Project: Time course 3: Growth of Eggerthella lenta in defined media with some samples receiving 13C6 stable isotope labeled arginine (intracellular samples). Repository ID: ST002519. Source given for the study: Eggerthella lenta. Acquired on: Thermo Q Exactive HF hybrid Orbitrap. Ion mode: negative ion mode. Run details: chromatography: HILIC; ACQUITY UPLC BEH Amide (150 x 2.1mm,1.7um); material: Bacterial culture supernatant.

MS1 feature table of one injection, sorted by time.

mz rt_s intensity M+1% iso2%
165.0193 103 3.9e5 8 -
91.0037 103 2.8e6 - -
116.0354 104 4.6e5 8 -
61.9883 106 1.9e6 - -
172.0980 106 3.9e5 7 -
115.9207 106 4.1e5 - -
102.9488 106 2.5e5 - -
91.0038 108 2.5e6 - -
116.0354 111 4.4e5 - -
61.9883 112 1.9e6 - -
117.0558 113 1.3e6 6 6
165.0558 113 4.9e6 10 1
91.0039 119 2.5e6 - -
115.9208 119 4.6e5 - -
116.0354 119 4.9e5 - -
91.0037 120 2.8e6 3 -
61.9883 120 1.8e6 - -
216.8769 123 4.3e5 - -
61.9883 125 2.3e6 - -
165.0405 125 5.0e5 5 -
101.0245 125 2.5e5 - -
214.8802 126 1.5e6 - -
241.8991 126 6.5e5 - -
243.8994 126 4.0e5 - -
117.0558 127 3.6e5 - -
204.0667 127 2.3e5 12 -
115.9208 127 4.3e5 - -
91.0038 128 2.8e6 - -
91.0037 132 2.6e6 - -
61.9883 134 1.3e6 - -
115.9209 138 3.7e5 - -
100.9337 138 2.8e5 - -
61.9883 139 3.4e6 - -
115.9207 139 4.9e5 - -
110.9971 139 2.7e5 - -
173.9262 140 4.0e5 - -
256.9504 140 2.6e5 - -
82.9542 140 2.6e5 - -
111.0200 141 6.2e7 0 -
61.9883 141 5.4e6 - -
112.0233 141 2.9e6 2 -
112.9857 141 2.8e6 2 -
91.0037 141 2.7e6 - -
235.9263 141 9.0e5 - -
112.0171 141 4.6e5 7 -
116.0354 141 4.5e5 - -
100.9337 141 4.2e5 - -
131.0714 141 3.9e5 - -
68.9958 141 3.0e5 - -
129.0558 142 1.2e6 7 -
132.8679 146 4.6e5 - -
257.8194 146 4.3e5 - -
91.0037 147 2.5e6 - -
115.9208 147 5.0e5 - -
206.0823 147 2.5e5 13 -
149.0278 150 7.3e5 - -
131.0714 150 2.4e5 - -
116.0355 152 3.1e5 - -
91.0037 153 2.8e6 - -
287.0887 155 2.0e6 12 2
61.9883 155 1.7e6 - -
304.0789 155 1.3e6 10 2
241.0832 155 7.2e5 12 -
277.0598 155 4.3e5 10 30
245.0933 161 2.8e5 13 -
116.0356 162 2.9e5 - -
115.9208 162 4.6e5 - -
61.9883 163 2.0e6 - -
91.0038 164 2.5e6 - -
130.0874 164 2.5e5 - -
149.0278 168 2.5e5 - -
135.0107 169 3.1e5 3 -
89.0053 169 2.6e5 - -
105.0173 169 2.4e5 - -
116.0355 170 2.9e5 - -
115.9208 171 4.9e5 - -
116.0354 171 4.0e5 - -
61.9883 174 1.7e6 - -
61.9884 176 1.5e6 - -
132.8679 176 3.0e5 - -
116.0356 176 3.0e5 - -
115.9208 178 4.7e5 - -
91.0038 179 2.6e6 - -
61.9883 179 1.6e6 - -
61.9883 182 1.7e6 - -
91.0038 183 2.5e6 - -
61.9883 183 1.7e6 - -
190.0545 183 1.1e6 8 4
91.0038 186 2.7e6 - -
115.9208 189 4.4e5 - -
61.9883 191 1.6e6 - -
61.9883 193 1.7e6 - -
116.0354 193 3.6e5 - -
132.8679 197 2.9e5 - -
100.9337 197 2.5e5 - -
61.9883 198 1.4e6 - -
61.9883 199 1.6e6 - -
116.0354 199 4.0e5 - -
91.0038 201 2.5e6 - -
61.9883 201 1.7e6 - -
